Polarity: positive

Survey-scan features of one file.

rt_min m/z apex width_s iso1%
10.33 478.299 1.2e1 7 -
10.33 113.021 1.2e1 5 -
10.35 241.896 1.5e1 5 -
10.35 390.334 1.0e1 5 -
10.36 110.022 3.1e1 63 -
10.36 182.992 3.0e1 6 -
10.36 492.283 2.9e1 7 -
10.36 130.973 2.2e1 17 -
10.36 143.963 1.7e1 14 -
10.36 115.972 1.5e1 5 -
10.38 158.968 4.7e1 6 -
10.38 201.015 2.0e1 9 -
10.38 337.234 1.4e1 5 -
10.41 678.383 1.6e1 3 -
10.41 181.133 8.1e0 6 -
10.42 113.967 4.2e1 2 -
10.43 115.968 1.6e1 9 -
10.43 452.257 1.2e1 5 -
10.44 128.957 3.6e1 50 -
10.44 367.657 3.2e1 10 -
10.44 728.288 1.2e1 7 -
10.44 732.309 3.0e1 3 -
10.44 112.522 1.1e1 4 -
10.45 368.156 4.0e1 5 -
10.45 696.418 2.0e1 4 -
10.45 309.209 1.4e1 4 -
10.45 460.279 8.1e0 4 -
10.46 366.650 1.5e1 10 -
10.47 515.332 4.0e1 7 -
10.47 677.384 3.7e1 6 -
10.47 660.377 3.1e1 7 -
10.47 346.303 2.3e1 4 -
10.47 144.988 8.2e0 5 -
10.48 366.158 4.2e1 10 -
10.48 705.842 2.5e1 4 -
10.48 112.518 9.1e0 4 -
10.49 468.324 2.1e1 6 -
10.49 705.829 2.8e1 3 -
10.49 102.097 1.1e1 8 -
10.50 705.345 3.7e1 4 -
10.50 113.022 9.1e0 4 -
10.54 706.336 1.3e1 4 -
10.57 492.273 4.5e1 5 -
10.57 412.214 2.0e1 6 -
10.58 617.255 1.9e1 9 -
10.59 708.423 1.0e1 4 -
10.60 184.991 2.1e1 9 -
10.61 115.970 2.1e1 15 -
10.61 143.965 1.9e1 14 -
10.62 336.275 1.3e1 4 -
10.63 141.004 1.3e1 6 -
10.64 705.841 1.0e1 4 -
10.65 113.018 1.4e1 10 -
10.65 522.289 1.3e1 4 -
10.66 731.297 4.1e1 6 -
10.66 521.277 3.0e1 5 -
10.66 366.376 1.1e1 8 -
10.66 112.522 1.0e1 4 -
10.68 287.634 1.0e1 4 -
10.71 140.999 1.1e1 6 -
10.71 355.264 8.3e0 6 -
10.71 700.367 3.1e1 9 39
10.71 102.096 1.5e1 8 -
10.71 286.128 8.1e0 4 -
10.72 154.999 1.8e1 4 -
10.73 705.326 1.0e1 7 -
10.73 169.982 8.1e0 2 -
10.74 158.969 5.5e1 19 -
10.74 696.412 8.5e0 4 -
10.75 731.313 3.8e1 6 -
10.75 182.990 2.2e1 7 -
10.75 117.970 9.3e0 5 -
10.76 367.151 3.0e1 6 -
10.76 261.232 2.5e1 5 -
10.76 492.282 2.2e1 5 -
10.76 731.297 4.1e1 4 -
10.76 695.409 3.3e1 4 -
10.76 111.525 2.2e1 8 -
10.76 367.648 1.6e1 4 -
10.77 354.290 3.9e1 5 -
10.78 158.965 4.4e1 4 -
10.79 648.205 1.0e1 3 -
10.80 468.306 1.4e1 4 -
10.80 494.335 9.1e0 5 -
10.82 169.982 1.0e1 4 -
10.82 113.969 4.7e1 29 -
10.82 139.993 2.8e1 13 -
10.83 577.285 4.9e1 6 -
10.83 184.992 2.0e1 15 -
10.84 182.986 2.1e1 5 -
10.85 477.283 4.2e1 4 -
10.85 113.020 1.7e1 6 -
10.86 366.379 1.3e1 7 -
10.87 278.230 4.9e1 9 -
10.87 158.969 4.5e1 10 -
10.87 100.015 9.1e0 22 -
10.87 130.971 1.9e1 9 -
10.88 186.968 2.5e1 3 -
10.93 101.075 1.2e1 7 -
10.95 469.241 3.4e1 8 -
10.95 307.189 1.0e1 5 -
10.95 300.979 8.1e0 3 -
10.96 117.962 9.1e0 3 -
10.96 578.310 8.1e0 5 -
10.97 527.241 3.9e1 12 -
10.97 143.967 2.3e1 4 -
10.97 259.213 1.5e1 5 -
10.98 520.284 3.0e1 5 -
10.98 470.253 1.0e1 5 -
10.98 158.005 9.1e0 7 -
10.98 102.096 1.7e1 6 -
10.98 159.975 8.1e0 6 -
10.99 487.256 5.7e1 7 -
10.99 169.984 9.1e0 8 -
11.00 558.176 2.9e1 11 -
11.01 111.525 2.4e1 8 -
11.01 201.014 1.5e1 6 -
11.01 241.888 1.4e1 3 -
11.01 112.966 1.1e1 4 -
11.02 158.966 4.2e1 10 -
11.02 185.985 9.1e0 4 -
11.03 561.186 2.1e1 12 -
11.03 158.013 1.2e1 4 -
11.04 577.274 2.9e1 6 -
11.04 139.995 2.9e1 14 -
11.05 158.972 4.1e1 11 -
11.05 494.331 1.6e1 5 -
11.05 165.993 1.5e1 5 -
11.07 291.203 1.6e1 9 -
11.08 100.511 3.1e1 5 -
11.08 469.136 1.2e1 4 -
11.09 113.969 4.4e1 21 -
11.09 143.966 2.2e1 5 -
11.09 559.180 2.0e1 6 -
11.09 983.554 1.0e1 2 -
11.09 561.169 1.2e1 3 -
11.10 633.214 3.9e1 7 -
11.10 288.638 1.6e1 3 -
11.10 140.998 1.1e1 6 -
11.11 111.522 2.3e1 4 -
11.11 353.277 2.2e1 3 -
11.12 240.104 1.9e1 7 -
11.12 130.974 1.7e1 5 -
11.12 278.629 9.1e0 3 -
11.13 523.357 2.7e1 3 -
11.13 601.266 2.3e1 3 -
11.13 481.312 9.1e0 4 -
11.13 169.982 9.1e0 6 -
11.14 580.290 5.6e1 9 -
11.14 633.202 3.2e1 4 -
11.14 561.276 2.7e1 7 -
11.15 452.255 4.3e1 8 -
11.15 337.281 3.9e1 4 -
11.15 635.208 3.8e1 3 -
11.15 596.320 3.1e1 9 -
11.15 637.219 2.4e1 5 -
11.15 112.519 9.4e0 4 -
11.15 335.174 9.4e0 5 -
11.15 143.970 2.8e1 2 -
11.15 287.640 1.9e1 5 -
11.15 102.092 1.2e1 7 -
11.15 117.966 1.0e1 4 -
11.16 100.514 2.5e1 7 -
11.16 101.072 1.0e1 7 -
11.18 334.171 1.0e1 4 -
11.20 186.972 2.2e1 6 -
11.22 287.636 1.4e1 5 -
11.24 533.366 1.0e1 4 -
11.25 497.318 4.3e1 9 -
11.26 263.244 1.6e1 3 -
11.26 336.277 3.9e1 2 -
11.26 1012.507 1.1e1 3 -
11.27 527.249 5.6e1 5 -
11.27 337.281 5.3e1 13 -
11.27 546.375 4.8e1 11 -
11.27 471.256 2.5e1 2 -
11.27 1011.526 1.8e1 5 -
11.28 482.337 3.4e1 5 -
11.28 115.967 1.3e1 6 -
11.28 1027.541 1.0e1 4 -
11.29 507.285 5.4e1 11 -
11.29 259.216 3.4e1 5 -
11.29 443.207 1.2e1 4 -
11.29 100.017 9.1e0 10 -
11.29 567.201 8.1e0 9 -
11.30 529.262 2.9e1 8 -
11.30 229.057 2.5e1 5 -
11.30 561.381 2.0e1 4 -
11.31 489.268 4.7e1 13 -
11.31 470.245 4.3e1 6 -
11.31 139.992 2.6e1 11 -
11.31 128.959 2.3e1 6 -
11.31 143.968 1.9e1 6 -
11.31 115.971 1.3e1 6 -
11.31 1012.525 1.3e1 6 -
11.32 100.511 2.9e1 9 -
11.32 984.574 2.2e1 4 -
11.32 560.207 2.2e1 4 -
11.32 141.001 1.4e1 7 -
11.32 533.222 9.2e0 3 -
11.34 982.558 4.9e1 7 54
11.34 563.193 2.1e1 6 -
11.34 247.062 1.0e1 4 -
11.35 560.381 3.0e1 4 -
11.35 1011.545 1.9e1 3 -
11.36 568.247 1.5e1 4 -
11.36 522.619 1.3e1 4 -
11.36 443.199 8.1e0 6 -
11.37 500.289 2.0e1 4 -
11.37 453.258 1.7e1 4 -
11.37 636.222 1.1e1 6 -
11.37 619.271 2.8e1 5 -
11.37 508.286 1.8e1 3 -
11.37 370.170 1.4e1 3 -
11.37 241.212 1.2e1 7 -
11.37 185.992 1.0e1 6 -
11.38 633.208 3.2e1 9 44
11.38 1026.626 2.0e1 5 -
11.38 130.971 1.2e1 7 -
11.38 1027.588 1.0e1 4 -
11.38 547.779 9.1e0 4 -
11.39 229.051 1.8e1 3 -
11.39 524.290 1.8e1 5 -
11.39 155.008 1.7e1 2 -
11.39 521.568 1.4e1 5 -
11.40 443.204 1.1e1 5 -
11.41 184.992 2.6e1 2 -
11.41 115.967 1.5e1 7 -
11.41 337.172 1.2e1 4 -
11.42 542.335 3.6e1 6 -
11.42 279.634 1.1e1 2 -
11.42 101.076 9.9e0 6 -
11.42 336.279 4.9e1 6 -
11.42 542.323 4.3e1 9 -
11.42 632.207 2.7e1 3 -
11.42 182.987 2.5e1 8 -
11.42 460.299 2.3e1 8 -
11.42 577.236 1.7e1 5 -
11.42 574.257 1.6e1 8 -
11.43 578.230 1.4e1 5 -
11.43 201.009 1.3e1 4 -
11.44 278.630 2.1e1 4 -
11.44 506.286 1.6e1 4 -
11.44 500.281 1.3e1 6 -
11.45 113.968 3.4e1 5 -
11.45 143.964 2.2e1 5 -
11.45 102.097 1.5e1 8 -
11.45 555.279 9.1e0 4 -
11.45 260.210 8.1e0 3 -
11.45 1010.527 8.1e0 3 -
11.46 470.252 3.3e1 3 -
11.46 453.251 2.1e1 8 -
11.47 1051.627 5.0e1 8 -
11.47 992.610 2.7e1 8 -
11.47 287.642 2.2e1 5 -
11.47 545.804 1.5e1 4 -
11.47 546.794 1.5e1 5 -
11.48 507.279 4.5e1 7 -
11.48 533.369 3.8e1 4 -
11.48 633.196 2.0e1 8 -
11.48 184.988 1.6e1 3 -
11.49 497.328 5.8e1 8 -
11.49 597.313 5.1e1 13 -
11.49 568.246 3.9e1 6 -
11.49 155.004 2.4e1 6 -
11.49 259.213 2.4e1 5 -
11.49 243.220 1.9e1 7 -
11.49 143.970 1.8e1 4 -
11.49 115.971 1.8e1 8 -
11.49 553.291 1.8e1 7 -
11.49 573.251 1.3e1 3 -
11.49 610.264 1.1e1 6 -
11.50 460.291 2.3e1 5 -
11.50 534.358 1.6e1 6 -
11.51 569.246 3.6e1 8 -
11.51 561.401 2.9e1 7 -
11.51 982.560 2.1e1 4 -
11.51 275.219 1.2e1 6 -
11.52 111.526 2.0e1 8 -
11.53 571.260 2.3e1 10 -
11.53 993.625 1.3e1 5 -
11.54 580.285 3.1e1 5 -
11.55 480.314 4.2e1 3 -
11.55 482.336 1.9e1 4 -
11.55 115.973 1.7e1 4 -
11.55 113.019 1.6e1 8 -
11.55 982.546 1.4e1 4 -
11.56 635.193 2.1e1 4 -
11.57 560.205 1.6e1 4 -
11.58 113.972 3.2e1 5 -
11.58 154.976 1.1e1 4 -
11.59 139.995 2.9e1 7 -
11.59 334.254 2.5e1 9 -
11.59 568.255 2.1e1 3 -
11.59 112.516 1.1e1 3 -
11.59 101.081 9.1e0 7 -
11.59 102.095 8.1e0 4 -
11.59 182.988 2.1e1 5 -
11.60 338.283 2.0e1 6 -
11.60 128.957 1.4e1 10 -
11.61 505.263 4.4e1 3 -
11.61 460.287 2.5e1 4 -
11.61 112.522 1.8e1 4 -
11.62 488.258 4.4e1 3 -
11.62 497.319 2.4e1 5 -
11.62 527.255 2.2e1 4 -
11.62 287.637 1.8e1 10 -
11.62 559.189 1.4e1 5 -
11.62 467.128 9.1e0 4 -
11.62 169.979 8.5e0 4 -
11.63 542.328 2.8e1 4 -
11.63 140.999 1.5e1 6 -
11.63 534.217 9.1e0 6 -
11.63 1026.535 8.1e0 3 -
11.64 538.315 4.3e1 5 -
11.64 158.968 3.5e1 15 -
11.64 569.232 1.8e1 6 -
11.64 561.400 1.3e1 2 -
11.64 529.265 2.0e1 3 -
11.64 143.967 2.0e1 3 -
11.65 337.281 5.8e1 4 -
11.66 354.279 4.6e1 10 -
11.66 597.323 4.4e1 8 -
11.66 619.276 2.4e1 4 -
11.67 452.252 3.8e1 5 -
11.67 563.187 1.5e1 4 -
11.67 567.206 9.1e0 8 -
11.68 507.281 5.5e1 13 -
11.68 158.971 3.2e1 4 -
11.68 635.198 1.7e1 3 -
11.68 581.296 1.4e1 4 -
11.70 454.306 3.0e1 8 -
11.71 223.996 1.0e1 3 -
11.73 100.513 3.4e1 26 -
11.73 529.264 1.4e1 3 -
11.74 115.971 2.3e1 14 -
11.74 113.019 2.0e1 23 -
11.74 533.364 1.8e1 8 -
11.75 113.969 3.9e1 50 -
11.75 523.296 3.3e1 3 -
11.75 241.894 1.3e1 5 -
11.75 286.123 1.0e1 4 -
11.75 538.314 2.6e1 5 -
11.75 101.077 1.2e1 5 -
11.76 130.969 1.3e1 4 -
11.77 279.243 5.5e1 13 -
11.78 336.268 3.4e1 6 -
11.78 101.069 8.8e0 4 -
11.80 338.292 1.9e1 5 -
11.81 158.013 8.9e0 5 -
11.81 597.311 3.9e1 5 -
11.81 102.095 1.0e1 6 -
11.83 337.286 5.9e1 11 -
11.83 130.976 1.1e1 6 -
11.84 128.953 1.9e1 11 -
11.84 113.023 1.4e1 5 -
11.84 555.426 1.0e1 4 -
11.85 101.015 9.1e0 2 -
11.86 433.246 5.9e1 8 -
11.86 158.965 3.1e1 7 -
11.86 186.969 2.4e1 3 -
11.86 141.002 1.9e1 15 -
11.86 128.958 1.7e1 6 -
11.87 455.232 2.2e1 7 -
11.88 572.445 3.4e1 4 -
11.88 616.464 2.4e1 5 -
11.89 110.022 3.6e1 73 -
11.89 467.364 3.4e1 4 -
11.89 533.383 2.3e1 3 -
11.90 523.294 3.6e1 9 -
11.90 322.303 2.4e1 2 -
11.90 125.967 1.1e1 5 -
11.91 441.367 3.2e1 2 -
11.91 117.963 9.1e0 5 -
11.92 313.250 5.9e1 5 -
11.92 542.431 2.3e1 8 -
11.92 115.969 2.0e1 16 -
11.92 416.317 1.1e1 3 -
11.93 291.261 5.4e1 16 -
11.93 498.409 4.8e1 7 -
11.93 529.426 2.4e1 4 -
11.93 140.996 2.2e1 8 -
11.93 130.970 1.6e1 11 -
11.94 512.403 2.0e1 4 -
11.95 402.302 4.6e1 5 -
11.95 468.399 4.5e1 9 -
11.95 425.372 2.4e1 4 -
11.96 352.316 2.9e1 6 -
11.96 184.996 2.8e1 10 -
11.96 322.303 2.8e1 4 -
11.97 433.253 5.1e1 3 -
11.97 381.351 2.9e1 4 -
11.97 322.308 2.3e1 7 -
11.97 186.969 1.7e1 4 -
11.97 125.971 9.3e0 2 -
11.97 253.058 8.1e0 5 -
11.98 111.983 8.2e0 6 -
11.99 141.964 5.8e1 7 -
11.99 100.015 9.1e0 7 -
12.00 143.967 3.6e1 7 -
